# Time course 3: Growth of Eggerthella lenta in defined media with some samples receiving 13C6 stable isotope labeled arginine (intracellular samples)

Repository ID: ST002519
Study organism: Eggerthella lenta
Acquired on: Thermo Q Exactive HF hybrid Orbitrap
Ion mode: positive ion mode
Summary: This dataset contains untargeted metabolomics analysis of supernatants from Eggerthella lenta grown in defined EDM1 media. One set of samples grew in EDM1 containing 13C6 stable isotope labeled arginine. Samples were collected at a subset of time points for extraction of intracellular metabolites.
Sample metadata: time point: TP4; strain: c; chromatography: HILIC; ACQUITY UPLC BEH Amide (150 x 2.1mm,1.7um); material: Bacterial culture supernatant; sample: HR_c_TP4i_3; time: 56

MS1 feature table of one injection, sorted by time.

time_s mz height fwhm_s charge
358 159.1495 4.7e4 8 -
358 89.5069 4.3e4 11 -
359 196.1561 7.9e4 5 -
360 92.0370 3.4e5 29 -
360 214.1123 3.1e5 12 -
360 116.1071 3.0e5 36 -
360 196.1592 2.1e5 54 -
360 214.0638 1.1e5 11 -
360 74.0941 6.9e4 23 -
360 231.1030 6.3e4 11 -
360 371.3161 4.6e4 54 -
360 182.9756 4.2e4 3 -
360 322.1943 4.0e4 3 -
360 195.9936 3.7e4 24 -
360 214.0705 4.6e5 6 -
360 226.0905 1.2e5 4 -
360 77.0374 9.2e4 14 -
360 196.1525 9.1e4 8 -
360 213.2077 8.8e4 7 -
360 119.0857 7.0e4 26 -
360 240.2069 6.6e4 38 -
360 214.2042 5.9e4 9 -
360 184.1814 5.7e4 8 -
360 159.0266 4.7e4 9 -
360 239.1495 4.3e4 19 -
360 114.9666 3.9e4 24 -
361 60.0640 3.4e5 36 -
361 214.0672 2.5e5 9 -
361 84.0809 1.1e5 50 -
361 214.0604 9.4e4 8 -
361 324.1842 4.7e4 42 -
361 320.8841 3.9e4 41 -
361 209.0923 3.9e4 10 -
361 215.1050 1.2e5 27 -
361 198.1951 7.5e4 16 -
361 231.1302 7.4e4 13 -
362 214.0298 2.8e5 5 -
362 106.0500 4.0e4 9 -
363 214.1440 2.3e5 11 -
363 214.9773 9.2e4 8 -
363 273.2074 6.4e4 3 -
363 198.1768 2.2e5 3 -
363 197.1680 1.0e5 11 -
363 258.1270 7.6e4 45 -
363 313.1436 5.6e4 20 -
364 224.1284 2.4e5 4 -
364 265.1775 9.2e4 28 -
365 219.0481 5.1e4 41 -
365 214.1503 2.0e5 11 -
365 90.0915 7.8e4 6 -
365 214.1374 5.1e4 7 -
365 216.1604 4.5e4 4 -
366 235.1187 7.2e4 3 -
367 196.1802 2.0e5 22 -
367 158.1654 4.5e4 38 -
367 214.2034 4.3e4 11 -
367 178.1595 4.3e4 19 -
368 90.0551 4.2e5 34 -
368 362.7596 1.9e5 4 2
368 95.0492 1.9e5 101 -
368 242.1762 1.0e5 4 -
368 196.1842 8.4e4 5 -
368 88.0951 6.9e4 56 -
368 213.8688 5.2e4 8 -
368 213.2126 1.5e5 12 -
368 256.8515 1.5e5 4 3
368 105.9539 8.9e4 34 -
368 196.1559 8.3e4 15 -
368 241.2282 4.5e4 18 -
368 215.1507 3.7e4 9 -
369 384.7727 5.5e5 4 2
369 140.0900 3.5e5 4 -
369 336.5682 6.9e4 3 -
370 351.2438 1.9e5 3 3
370 214.0602 1.1e5 3 -
370 214.1226 8.2e4 4 -
370 526.3621 8.1e4 4 -
370 116.0820 4.4e5 3 -
371 90.0551 3.6e5 4 -
371 60.0568 1.6e5 2 -
371 227.2197 4.5e4 17 -
372 214.1089 3.4e5 23 -
372 214.0672 2.0e5 11 -
372 209.9459 4.0e4 20 -
372 214.1293 6.2e4 9 -
372 214.9780 4.1e4 6 -
373 485.3591 1.1e5 6 1
373 198.1961 8.6e4 13 -
373 78.0423 5.7e4 8 -
373 199.1572 3.3e5 3 -
373 214.0323 3.1e5 92 -
373 213.9741 4.7e4 9 -
373 194.1388 4.7e4 47 -
373 360.2018 4.3e4 4 -
373 606.3701 3.8e4 11 -
374 214.1501 2.3e5 2 -
374 244.1561 1.7e5 4 -
374 170.0927 7.0e4 4 -
374 196.1868 6.2e4 15 -
374 310.1685 3.6e4 18 -
375 120.0657 2.5e5 37 -
375 314.8502 8.9e4 82 -
375 196.1510 5.4e4 4 -
375 208.1699 4.4e4 23 -
375 149.0235 3.8e4 51 -
375 207.1129 8.6e4 3 -
375 214.0396 5.1e4 6 -
375 213.9700 5.1e4 11 -
375 354.7695 4.6e4 4 -
375 209.0923 4.3e4 12 -
375 194.1585 4.0e4 8 -
376 234.9563 4.1e4 31 -
376 206.0669 4.0e4 16 -
377 196.1782 1.9e5 8 -
377 230.1404 1.4e5 6 -
377 217.0980 9.1e4 74 -
377 286.2147 7.6e4 2 -
377 215.0357 4.0e4 32 -
377 214.1227 9.3e4 4 -
377 214.0531 6.7e4 8 -
378 60.0446 3.1e5 5 -
378 215.1041 1.3e5 38 -
378 196.1835 7.9e4 10 -
378 208.1542 5.1e4 3 -
380 562.8450 4.1e4 28 -
381 92.0370 2.5e5 9 -
381 136.0971 1.9e5 6 -
381 244.1561 1.0e5 4 -
382 120.1037 1.8e5 10 -
382 270.1551 1.7e5 4 -
382 253.1278 1.1e5 5 -
382 214.1252 8.9e4 8 -
382 214.0493 8.2e4 6 -
382 196.1514 6.3e4 15 -
382 214.2114 5.1e4 12 -
382 158.0194 5.1e4 10 -
382 298.1863 4.8e4 6 -
382 146.1178 3.9e4 4 -
383 214.1463 3.1e5 37 -
383 196.1615 2.1e5 4 -
383 106.0500 5.7e4 4 -
383 158.0211 5.4e4 9 -
384 75.0999 4.3e5 10 -
384 60.0446 2.7e5 8 -
384 73.0761 2.2e5 5 -
384 106.0864 2.0e5 14 -
384 142.0040 1.9e5 51 -
384 86.0601 1.9e5 8 -
384 173.1285 1.8e5 5 -
384 214.0576 1.1e5 12 -
384 196.1559 8.6e4 4 -
384 142.9621 8.5e4 13 -
384 214.9776 8.4e4 4 -
384 196.2195 6.5e4 29 -
384 196.1869 5.8e4 14 -
384 193.9299 4.6e4 51 -
384 213.9743 4.1e4 33 -
384 214.1500 2.1e5 5 -
384 132.1046 4.4e4 7 -
385 102.1278 2.2e5 3 -
385 196.1804 1.6e5 6 -
385 215.1053 9.4e4 4 -
385 198.1957 7.0e4 11 -
385 540.3313 4.2e4 6 -
386 231.1303 5.2e4 10 -
387 60.0559 2.9e5 7 -
387 170.0271 1.1e5 7 -
387 78.0422 5.3e4 6 -
387 142.0977 4.8e4 21 -
388 92.0370 3.8e5 6 -
388 343.2121 3.8e4 33 -
389 214.0705 3.0e5 9 -
389 73.0762 2.4e5 3 1
389 102.1279 2.4e5 13 -
389 254.2270 2.2e5 3 -
389 214.0293 2.1e5 10 -
389 145.1337 1.0e5 4 -
389 196.1525 6.0e4 10 -
389 64.0160 5.3e4 36 -
389 198.1738 5.0e4 9 -
389 88.0758 2.3e5 10 -
389 180.1018 6.9e4 3 -
389 60.0576 5.9e4 11 -
389 74.1079 4.6e4 18 -
390 60.0559 2.8e5 8 -
390 93.0739 6.9e4 73 -
390 231.1030 6.7e4 41 -
391 198.1770 2.4e5 24 -
391 196.1616 2.2e5 16 -
391 75.1001 5.5e5 3 -
391 214.1492 2.8e5 5 -
392 73.0761 2.4e5 3 -
392 60.0446 2.2e5 4 -
392 209.9460 4.7e4 17 -
393 120.0657 2.0e5 42 -
393 145.1701 1.8e5 19 -
393 105.0449 1.6e5 58 -
393 146.1178 1.5e5 5 -
393 196.1799 1.5e5 6 -
393 114.0664 1.5e5 11 -
393 76.0758 1.2e5 4 -
393 89.1073 6.0e4 14 -
393 118.0689 6.0e4 28 -
393 78.0423 5.5e4 14 -
393 106.0499 4.0e4 12 -
393 87.0942 3.8e4 15 -
393 168.9199 3.7e4 16 -
393 213.2078 6.3e4 5 -
395 133.9272 5.9e4 3 -
395 90.0551 3.9e5 5 -
395 254.1612 2.0e5 3 -
395 214.1422 1.3e5 2 -
395 196.1208 7.2e4 19 -
395 163.1290 4.4e4 4 -
396 157.1086 2.1e5 3 -
396 231.1110 1.4e5 7 -
396 196.1561 9.8e4 11 -
396 262.1111 5.1e4 3 -
396 73.0761 2.1e5 4 -
396 214.0603 1.3e5 4 -
396 166.1076 9.1e4 8 -
396 214.1226 8.1e4 9 -
398 713.0678 1.3e5 4 -
398 711.0712 8.8e4 5 -
398 215.0807 7.2e4 7 -
398 717.0641 5.0e4 4 -
398 709.0748 4.8e4 5 -
398 360.2019 2.1e5 3 1
398 214.1436 1.4e5 4 -
398 715.0652 9.0e4 4 -
398 226.2041 8.7e4 4 -
398 74.0846 5.3e4 28 -
398 196.1531 4.7e4 8 -
398 343.2124 3.7e4 24 -
399 198.1815 1.5e5 7 -
399 214.9722 1.4e5 11 -
399 216.0810 9.7e4 11 -
399 159.0267 5.3e4 32 -
399 106.0498 3.8e4 7 -
400 214.1296 6.3e4 4 -
400 214.0537 5.3e4 12 -
400 90.0551 4.1e5 3 -
400 84.9113 3.4e5 2 -
400 196.1657 3.3e5 7 -
400 198.1769 2.2e5 5 -
400 198.9074 4.4e4 6 -
401 197.1682 8.7e4 22 -
401 184.9334 7.9e4 10 -
401 240.2068 4.4e4 7 -
401 196.9102 4.0e4 9 -
401 210.1125 1.0e5 4 -
401 186.9299 4.0e4 11 -
402 196.1836 6.1e4 7 -
403 214.1409 1.1e5 9 -
403 70.0653 2.5e5 6 -
403 73.0762 2.2e5 17 -
403 316.1758 1.6e5 3 -
403 191.0845 7.6e4 3 -
403 214.1228 7.2e4 6 -
404 90.0551 3.6e5 4 -
404 102.1279 2.2e5 16 -
404 145.1086 1.9e5 3 -
404 196.1807 1.5e5 20 -
404 150.1254 7.4e4 4 -
404 103.9557 6.5e4 7 -
404 231.1297 5.7e4 6 -
404 87.0933 5.6e4 24 -
404 214.0463 5.1e4 8 -
404 195.1231 4.9e4 11 -
404 229.9068 4.7e4 11 -
404 200.0745 4.4e4 14 -
404 179.0643 4.0e4 48 -
405 95.0493 1.9e5 32 1
405 133.9271 4.5e4 3 -
405 92.0370 2.5e5 22 -
405 74.0988 2.0e5 14 -
405 74.0993 1.3e5 10 -
405 174.9533 8.4e4 5 -
405 215.1043 7.8e4 6 -
405 121.9663 4.6e4 6 -
405 318.8869 3.8e4 3 -
406 85.0761 1.6e5 17 -
406 130.0654 6.5e4 7 -
406 197.1683 5.9e4 6 -
406 182.1655 4.7e4 17 -
407 75.0999 5.5e5 4 -
407 128.1184 3.4e5 24 -
407 254.1611 1.1e5 3 -
407 159.0919 1.1e5 2 -
407 170.1290 8.8e4 10 -
407 156.1498 3.8e4 20 -
407 167.1292 3.7e4 12 -
407 77.0389 5.7e5 4 -
407 112.8959 2.4e5 3 -
407 265.1120 2.2e5 3 -
407 214.0292 1.8e5 8 -
407 142.0039 1.5e5 4 -
407 74.0937 1.2e5 5 -
407 171.1128 1.1e5 4 -
407 146.0602 9.9e4 4 -
407 89.1074 9.1e4 4 -
407 114.8929 7.2e4 2 -
407 175.1192 6.7e4 3 -
407 144.0810 6.1e4 5 -
407 214.0481 5.9e4 10 -
407 126.1027 5.8e4 13 -
407 132.0810 5.1e4 4 -
407 119.0856 4.9e4 10 -
408 281.0093 3.4e5 3 -
408 266.1520 5.2e4 7 -
409 131.0493 2.8e5 3 1
409 409.9210 2.4e5 3 -
409 325.9598 2.4e5 3 -
409 149.0600 2.1e5 3 -
409 107.0493 1.6e5 3 -
409 167.0834 1.4e5 3 -
409 91.0543 1.3e5 5 -
409 411.9194 7.9e4 3 -
409 203.2236 1.8e5 8 -
409 214.0670 1.7e5 6 -
409 493.8828 6.3e4 3 -
409 121.0779 5.1e4 3 -
409 196.1183 4.2e4 5 -
409 93.0701 3.6e4 3 -
410 214.0706 2.9e5 6 -
410 214.1122 2.0e5 14 -
410 380.2185 1.7e5 4 -
410 213.2083 6.9e4 7 -
410 196.1531 4.4e4 6 -
410 214.0408 4.3e4 6 -
410 198.1742 4.1e4 4 -
410 268.8548 3.8e4 6 -
411 79.9898 1.2e5 6 -
412 374.8089 2.1e5 8 -
412 236.1410 1.9e5 5 -
412 247.0581 1.3e5 5 -
412 158.0242 1.1e5 6 -
412 215.1051 9.5e4 6 -
412 201.0887 9.1e4 6 -
412 63.0104 8.0e4 5 -
412 376.8071 7.9e4 7 -
412 794.6161 6.9e4 6 1
412 712.6530 5.3e4 5 -
412 63.0114 5.1e4 5 -
412 126.9210 4.9e4 4 -
412 294.8436 4.9e4 8 -
412 880.5755 4.0e4 3 -
412 159.0267 3.8e4 13 -
412 458.7705 2.7e5 8 1
412 542.7321 2.6e5 6 -
412 626.6937 1.3e5 5 -
412 544.7303 1.2e5 6 -
412 213.2129 1.0e5 9 -
412 710.6542 8.2e4 6 -
412 77.0374 8.0e4 17 -
412 156.0424 7.7e4 7 -
412 214.1227 6.9e4 9 -
412 628.6922 6.5e4 6 -
413 115.0868 5.4e5 58 -
413 214.0353 1.6e5 4 -
413 117.1388 1.3e5 44 -
413 197.0686 5.3e4 6 -
413 140.9973 3.6e4 5 -
414 87.0999 1.1e5 18 -
414 196.1837 4.1e4 4 -
415 106.0864 4.3e5 2 -
416 345.1846 3.1e5 4 -
416 291.9754 1.3e5 3 -
416 173.1285 6.1e4 7 -
416 128.0820 4.9e4 22 -
416 69.0700 4.7e4 6 -
416 627.8211 4.6e4 4 -
417 77.0390 5.6e5 10 -
417 112.8958 2.8e5 9 -
417 214.1446 2.3e5 5 1
417 132.5295 1.2e5 4 -
417 232.0272 1.1e5 5 -
417 280.8187 1.1e5 6 -
417 87.0935 1.1e5 4 -
417 131.6751 7.9e4 4 -
417 282.8163 7.4e4 5 -
417 439.0335 6.8e4 4 -
417 375.9366 4.9e4 4 -
417 157.0973 4.0e4 11 -
417 274.8740 3.9e4 9 -
417 100.0776 3.7e4 8 -
417 115.0867 5.5e5 9 -
417 88.0758 4.3e5 6 -
417 269.9830 1.8e5 6 -
417 196.1798 1.3e5 15 -
417 74.0602 1.2e5 19 -
417 114.8929 9.5e4 9 -
417 192.0403 5.6e4 3 -
417 223.8763 3.9e4 8 -
417 183.1498 3.7e4 8 -
418 175.1192 6.3e4 6 -
418 437.9058 5.0e4 7 -
418 212.8522 4.4e4 7 -
419 114.0664 1.6e5 22 -
419 127.0868 5.7e4 12 -
